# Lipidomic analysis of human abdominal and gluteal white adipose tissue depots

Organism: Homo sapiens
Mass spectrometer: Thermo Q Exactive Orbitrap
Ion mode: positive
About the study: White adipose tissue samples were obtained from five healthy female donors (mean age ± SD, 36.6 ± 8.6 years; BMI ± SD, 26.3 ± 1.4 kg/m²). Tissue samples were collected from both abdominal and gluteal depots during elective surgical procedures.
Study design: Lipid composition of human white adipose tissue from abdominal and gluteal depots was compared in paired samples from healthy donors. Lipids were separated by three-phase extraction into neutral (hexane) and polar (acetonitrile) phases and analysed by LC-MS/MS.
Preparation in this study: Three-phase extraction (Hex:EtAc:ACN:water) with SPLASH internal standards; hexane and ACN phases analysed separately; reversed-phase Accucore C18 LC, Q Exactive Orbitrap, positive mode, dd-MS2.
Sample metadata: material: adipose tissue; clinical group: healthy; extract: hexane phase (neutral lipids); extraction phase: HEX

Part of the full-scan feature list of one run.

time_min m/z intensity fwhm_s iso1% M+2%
4.85 472.364 6.2e4 13 - -
4.90 363.252 2.0e5 16 - -
4.90 504.703 1.2e5 62 - -
4.90 411.173 7.2e4 21 - -
4.94 362.298 9.8e5 16 48 -
4.94 723.590 5.2e5 16 - -
4.94 468.358 3.7e5 13 - -
4.94 519.375 3.6e5 24 - -
4.94 469.363 3.1e5 24 - -
4.94 548.394 2.1e5 62 74 -
4.94 477.097 9.8e4 315 - -
4.94 663.454 6.5e4 24 - -
4.99 340.285 3.2e5 13 - -
4.99 424.898 1.5e5 733 - -
4.99 832.637 1.2e5 94 - -
4.99 431.384 1.2e5 72 - -
4.99 835.587 9.3e4 62 - -
4.99 532.386 9.2e4 264 - -
4.99 642.471 8.6e4 35 - -
4.99 341.269 6.9e4 16 - -
5.03 681.997 1.0e6 75 45 -
5.03 791.561 2.5e5 70 67 -
5.03 458.421 2.2e5 16 - -
5.03 813.574 1.6e5 67 86 -
5.03 788.611 1.3e5 107 - -
5.03 612.504 1.2e5 86 - -
5.03 268.199 8.2e4 19 - -
5.03 302.233 7.1e4 32 - -
5.03 684.578 6.4e4 29 - -
5.08 769.548 3.3e5 78 91 -
5.08 534.054 2.0e5 67 - -
5.08 744.584 1.7e5 78 - -
5.08 660.987 1.7e5 64 - -
5.08 395.389 1.6e5 24 - -
5.08 341.398 1.1e5 131 - -
5.08 412.416 9.6e4 16 - -
5.08 422.385 9.5e4 54 - -
5.12 747.535 5.4e5 75 88 -
5.12 1080.800 1.9e5 61 64 -
5.12 916.797 6.6e4 14 - -
5.17 317.305 1.8e5 32 - -
5.17 656.530 1.2e5 78 - -
5.17 357.301 8.1e4 24 - -
5.17 340.358 6.6e4 208 - -
5.21 615.958 1.4e6 78 12 -
5.21 703.509 1.1e6 78 83 -
5.21 628.196 9.6e5 13 55 38
5.21 725.522 8.2e5 78 80 -
5.21 340.394 4.7e5 115 - -
5.21 444.442 2.3e5 30 - -
5.21 378.358 1.1e5 91 - -
5.21 358.151 1.0e5 54 - -
5.21 474.343 7.4e4 35 - -
5.25 681.496 1.3e6 70 - -
5.25 288.922 5.4e5 557 - -
5.25 683.001 1.6e5 72 - -
5.25 700.558 1.4e5 83 - -
5.25 492.885 9.6e4 155 - -
5.30 287.242 8.2e4 32 - -
5.34 659.984 1.2e6 78 43 -
5.34 310.311 3.6e5 13 - -
5.34 565.406 1.4e5 13 - -
5.39 423.330 2.6e5 53 - -
5.39 328.321 1.8e5 158 - -
5.43 1036.773 2.5e5 59 - -
5.43 528.909 1.2e5 59 - -
5.48 505.391 1.4e6 67 55 -
5.48 955.592 1.3e6 11 - -
5.48 375.347 1.2e5 32 - -
5.48 328.082 9.4e4 43 - -
5.48 414.868 8.8e4 259 - -
5.48 294.241 8.6e4 59 - -
5.48 628.480 8.1e4 40 - -
5.48 603.535 7.5e4 19 - -
5.48 328.358 7.3e4 21 - -
5.52 279.160 1.3e6 77 17 -
5.52 422.327 8.5e5 45 - -
5.52 803.544 7.1e5 13 59 -
5.52 454.294 5.9e5 51 27 -
5.52 473.325 1.4e5 51 - -
5.52 568.479 1.2e5 104 - -
5.52 480.369 1.1e5 40 - -
5.52 1168.853 1.0e5 59 - -
5.52 476.309 9.4e4 27 - -
5.52 315.254 8.8e4 40 - -
5.57 483.378 9.7e5 64 55 -
5.57 540.427 5.1e5 11 - -
5.57 450.358 3.6e5 48 24 -
5.57 948.721 3.3e5 64 69 -
5.57 461.866 2.6e5 59 - -
5.57 1124.826 1.6e5 69 67 -
5.57 480.427 1.5e5 77 - -
5.57 840.657 1.5e5 24 - -
5.57 845.612 1.4e5 21 - -
5.57 524.453 1.4e5 91 - -
5.57 261.149 1.3e5 51 - -
5.61 527.906 1.1e6 72 - -
5.61 378.249 9.6e5 520 - -
5.61 904.694 4.4e5 59 56 -
5.61 460.364 1.8e5 227 - -
5.61 1037.777 1.5e5 64 - -
5.61 659.288 1.1e5 139 - -
5.61 879.745 8.6e4 51 - -
5.61 519.409 7.1e4 29 - -
5.61 602.427 7.1e4 24 - -
5.65 554.479 6.3e5 13 31 -
5.65 816.642 5.9e5 58 49 -
5.65 436.400 1.9e5 51 - -
5.65 306.852 1.8e5 557 - -
5.65 532.385 8.9e4 45 - -
5.65 532.422 8.6e4 61 - -
5.65 556.861 8.4e4 37 - -
5.65 521.383 7.8e4 48 - -
5.70 402.358 1.5e6 11 - -
5.70 783.576 9.5e5 11 - -
5.70 860.668 5.8e5 56 45 17
5.70 430.390 3.3e5 8 - -
5.70 992.747 3.1e5 61 65 -
5.70 773.619 2.4e5 56 - -
5.70 405.301 1.1e5 35 - -
5.70 542.407 1.0e5 29 - -
5.70 289.274 9.6e4 19 - -
5.70 308.280 9.4e4 48 - -
5.70 332.280 7.8e4 13 - -
5.70 299.222 7.1e4 13 - -
5.70 342.374 6.8e4 37 - -
5.74 451.319 2.3e5 11 - -
5.74 504.390 1.8e5 432 - -
5.74 441.888 1.0e5 253 - -
5.74 261.222 8.2e4 72 - -
5.79 478.179 2.8e5 61 33 -
5.79 371.102 1.6e5 67 - -
5.79 873.775 1.2e5 208 - -
5.83 461.364 5.4e5 64 - -
5.83 829.617 2.9e5 21 61 -
5.83 392.374 2.7e5 11 - -
5.83 824.662 2.6e5 24 60 -
5.83 484.381 2.1e5 48 - -
5.83 298.311 1.7e5 35 - -
5.83 598.444 8.8e4 32 - -
5.83 456.141 7.7e4 32 - -
5.83 545.461 7.4e4 16 - -
5.87 772.616 5.2e5 56 - -
5.87 932.626 4.9e5 8 62 -
5.87 448.292 8.6e4 56 - -
5.87 852.692 7.7e4 13 - -
5.92 414.869 9.7e4 219 - -
5.96 728.589 5.7e5 51 37 -
5.96 386.400 1.4e5 37 - -
5.96 281.211 9.4e4 16 - -
5.96 818.723 9.0e4 91 - -
5.96 518.370 8.3e4 109 - -
5.96 268.199 7.5e4 61 - -
5.96 322.186 7.4e4 27 - -
6.01 338.342 9.3e5 11 - -
6.01 356.910 1.7e5 547 - -
6.01 641.540 1.3e5 51 - -
6.01 546.438 1.1e5 64 - -
6.05 476.330 1.6e6 59 29 6
6.05 504.361 1.4e6 56 31 6
6.05 459.303 1.0e6 61 30 -
6.05 684.562 4.7e5 53 41 -
6.05 497.259 1.8e5 48 - -
6.05 519.359 1.5e5 51 - -
6.05 273.262 1.4e5 555 - -
6.05 490.346 1.2e5 51 - -
6.05 538.146 9.7e4 40 - -
6.05 554.419 8.2e4 51 - -
6.05 507.368 7.1e4 35 - -
6.10 702.215 9.8e5 13 67 48
6.10 481.285 5.7e5 51 33 -
6.10 458.276 1.7e5 51 - -
6.10 364.358 1.4e5 19 - -
6.10 417.803 1.1e5 35 - -
6.14 640.537 3.6e5 56 - -
6.14 483.843 1.0e5 59 - -
6.14 469.393 7.5e4 13 - -
6.19 370.432 1.4e5 69 - -
6.19 307.857 1.2e5 518 - -
6.19 454.463 8.5e4 16 - -
6.19 368.220 8.0e4 96 - -
6.19 328.358 7.6e4 40 - -
6.19 437.436 6.9e4 13 - -
6.23 457.272 5.2e5 51 - -
6.23 476.354 4.1e5 11 - -
6.23 395.289 9.9e4 27 - -
6.23 262.888 8.5e4 126 - -
6.28 464.375 1.3e6 54 31 -
6.28 376.315 8.4e5 13 63 -
6.28 751.622 4.3e5 22 - -
6.28 596.510 3.7e5 54 36 -
6.28 354.301 3.0e5 13 - -
6.28 293.175 8.2e4 64 - -
6.28 552.393 6.7e4 38 - -
6.32 565.406 5.1e5 11 - -
6.32 801.554 3.8e5 11 - -
6.32 656.510 1.3e5 40 - -
6.32 334.876 1.1e5 464 - -
6.32 432.333 8.4e4 67 - -
6.37 432.301 5.8e5 11 - -
6.41 552.484 3.5e5 54 35 -
6.41 324.327 1.2e5 59 - -
6.41 257.100 1.1e5 238 - -
6.41 661.467 7.1e4 19 - -
6.41 301.901 6.7e4 27 - -
6.41 371.280 6.5e4 32 - -
6.45 423.327 3.6e5 11 - -
6.45 551.394 9.6e4 24 - -
6.45 365.278 9.4e4 51 - -
6.45 513.388 7.8e4 30 - -
6.45 375.845 7.2e4 184 - -
6.45 341.269 7.2e4 131 - -
6.45 556.422 7.0e4 40 - -
6.45 322.272 6.6e4 56 - -
6.50 450.338 9.9e5 11 43 -
6.50 294.241 1.1e5 56 - -
6.50 545.461 8.1e4 62 - -
6.50 558.437 7.1e4 51 - -
6.50 289.274 7.0e4 59 - -
6.54 508.458 3.4e5 54 35 -
6.54 427.847 6.9e4 24 - -
6.59 659.288 1.3e5 56 - -
6.59 386.400 1.2e5 24 - -
6.59 407.314 1.0e5 35 - -
6.59 281.212 7.4e4 11 - -
6.59 838.748 6.2e4 22 - -
6.63 447.384 7.4e5 13 - -
6.63 879.745 1.0e5 59 - -
6.63 308.280 7.7e4 35 - -
6.63 261.222 6.8e4 40 - -
6.63 312.226 6.5e4 24 - -
6.68 372.167 7.5e4 88 - -
6.68 399.348 6.6e4 30 - -
6.72 266.173 2.1e5 64 - -
6.72 464.896 9.5e4 88 - -
6.72 259.133 8.8e4 94 - -
6.72 272.222 7.9e4 91 - -
6.72 273.185 7.2e4 19 - -
6.72 411.120 7.0e4 24 - -
6.77 385.874 1.1e5 296 - -
6.77 882.762 9.6e4 53 - -
6.77 598.445 7.2e4 19 - -
6.81 478.390 1.0e6 59 33 -
6.81 338.342 6.8e5 13 23 -
6.81 471.288 3.3e5 32 36 -
6.81 400.416 1.1e5 27 - -
6.81 411.173 8.2e4 85 - -
6.81 391.830 7.7e4 32 - -
6.81 503.888 6.5e4 38 - -
6.86 327.253 8.6e5 43 21 -
6.86 502.411 4.0e5 56 35 -
6.86 446.317 3.6e5 11 - -
6.86 971.753 1.5e5 40 - -
6.90 552.198 1.1e6 32 45 29
6.90 509.325 1.0e6 35 25 9
6.90 326.342 3.2e5 56 24 -
6.90 371.102 1.2e5 48 - -
6.90 561.339 9.3e4 27 - -
6.90 612.485 7.9e4 11 - -
6.95 464.432 3.3e5 51 34 -
6.95 285.206 1.1e5 576 - -
6.95 319.285 6.6e4 56 - -
6.99 467.314 1.7e5 27 - -
7.03 776.233 8.6e5 11 70 55
7.03 445.332 1.7e5 29 - -
7.03 881.759 1.4e5 67 - -
7.03 964.783 1.3e5 19 - -
7.03 453.326 1.0e5 349 - -
7.03 683.368 9.1e4 56 - -
7.03 853.729 8.1e4 27 - -
7.03 315.254 7.8e4 40 - -
7.03 332.280 7.2e4 32 - -
7.08 710.492 4.0e5 11 - -
7.08 687.415 3.9e5 8 - -
7.08 340.358 1.9e5 91 - -
7.08 612.165 1.2e5 27 - -
7.08 969.738 1.1e5 16 - -
7.08 972.757 1.0e5 32 - -
7.08 363.229 9.0e4 347 - -
7.08 446.349 7.1e4 24 - -
7.12 568.458 5.5e5 11 - -
7.12 403.379 1.2e5 43 - -
7.12 448.293 8.6e4 43 - -
7.12 299.222 7.8e4 37 - -
7.17 420.406 3.7e5 45 25 -
7.17 376.306 2.1e5 634 - -
7.17 766.620 8.9e4 80 - -
7.17 301.901 8.5e4 213 - -
7.17 275.201 6.5e4 24 - -
7.17 919.815 6.4e4 27 - -
7.21 469.295 1.6e5 37 - -
7.21 586.542 8.6e4 253 - -
7.21 598.445 7.5e4 131 - -
7.21 768.635 7.1e4 24 - -
7.26 510.357 3.8e5 24 36 -
7.26 469.358 1.2e5 16 - -
7.26 910.715 1.1e5 16 - -
7.26 279.181 8.8e4 272 - -
7.26 377.327 8.4e4 40 - -
7.26 476.359 6.3e4 19 - -
7.30 255.196 9.4e4 270 - -
7.30 371.280 7.7e4 51 - -
7.30 594.447 7.0e4 27 - -
7.34 915.669 1.1e6 19 67 23
7.34 537.314 1.1e6 11 - -
7.34 582.372 7.8e5 11 34 -
7.34 554.341 4.3e5 11 - -
7.34 559.296 3.8e5 11 - -
7.34 859.607 2.2e5 27 - -
7.34 536.433 1.1e5 32 - -
7.34 395.289 9.9e4 232 - -
7.34 931.644 9.4e4 13 - -
7.34 780.636 7.7e4 83 - -
7.34 542.408 7.3e4 21 - -
7.34 656.582 6.6e4 110 - -
7.34 362.291 6.2e4 21 - -
7.39 366.374 4.0e5 11 - -
7.39 359.353 1.9e5 27 - -
7.39 376.379 1.7e5 43 - -
7.39 289.180 1.6e5 40 - -
7.39 400.182 9.4e4 277 - -
7.39 642.470 8.8e4 80 - -
7.39 792.709 8.3e4 251 - -
7.39 342.374 8.0e4 187 - -
7.43 325.238 6.7e4 21 - -
7.43 499.080 6.7e4 51 - -
7.48 915.706 4.9e5 8 - -
7.48 414.431 2.8e5 27 30 -
7.48 289.274 7.2e4 27 - -
7.48 818.724 7.2e4 29 - -
7.48 322.187 6.5e4 80 - -
7.52 448.392 8.1e5 11 34 -
7.52 431.353 7.6e5 11 - -
7.52 444.406 2.4e5 16 - -
7.52 472.437 1.8e5 19 - -
7.52 492.443 1.0e5 27 - -
7.52 261.222 7.0e4 181 - -
7.52 561.320 6.8e4 11 - -
7.52 443.353 5.9e4 32 - -
7.57 427.379 3.1e5 16 - -
7.57 696.476 1.5e5 11 - -
7.57 556.366 1.4e5 21 51 -
7.57 446.349 7.5e4 173 - -
7.57 259.191 6.0e4 19 - -
7.61 307.191 5.5e5 13 - -
7.61 425.364 4.6e5 35 28 -
7.61 649.403 4.0e5 11 - -
7.61 520.437 1.4e5 82 - -
7.61 623.454 8.9e4 85 - -
7.61 370.129 7.8e4 91 - -
7.61 495.415 7.5e4 27 - -
7.61 453.862 7.4e4 123 - -
7.61 315.254 6.8e4 29 - -
7.66 506.422 1.3e6 32 34 6
7.66 915.669 6.2e5 11 - -
7.66 929.684 1.9e5 11 - -
7.66 342.228 7.9e4 275 - -
7.66 575.504 7.7e4 90 - -
7.66 476.359 7.3e4 29 - -
7.66 686.498 7.1e4 157 - -
7.66 838.748 6.9e4 48 - -
7.66 554.419 6.8e4 61 - -
7.66 411.120 6.3e4 43 - -
7.70 535.401 2.6e5 13 - -
7.70 429.261 6.8e4 40 - -
7.70 737.614 6.6e4 48 - -
7.70 640.512 6.3e4 27 - -
7.74 470.421 1.8e5 45 - -
7.74 463.369 1.3e5 37 - -
7.74 463.320 8.7e4 21 - -
7.74 281.212 8.6e4 187 - -
7.74 269.175 6.6e4 43 - -
7.79 499.319 6.7e5 29 33 -
7.79 457.274 1.2e5 19 - -
7.79 752.605 7.9e4 24 - -
7.79 919.816 6.8e4 24 - -
7.79 391.830 6.0e4 11 - -
7.79 327.217 6.0e4 37 - -
7.83 352.358 1.1e5 27 - -
7.83 532.385 8.6e4 112 - -
7.83 545.382 8.1e4 16 - -
7.83 328.358 7.8e4 115 - -
7.83 477.098 6.9e4 115 - -
7.83 645.467 6.7e4 24 - -
7.83 863.754 6.1e4 32 - -
7.88 540.427 4.9e5 27 32 -
7.88 433.366 2.9e5 11 - -
7.88 308.280 8.0e4 189 - -
7.88 443.833 6.6e4 16 - -
7.92 505.353 1.1e5 197 - -
7.92 513.389 6.4e4 29 - -
7.97 531.446 1.1e5 21 - -
7.97 557.414 8.7e4 128 - -
7.97 377.327 8.0e4 152 - -
7.97 517.903 7.9e4 48 - -
7.97 793.676 6.1e4 13 - -
8.01 355.285 7.4e5 32 23 -
8.01 328.257 9.0e4 27 - -
8.01 516.467 5.8e4 13 - -
8.05 850.253 7.0e5 13 83 61
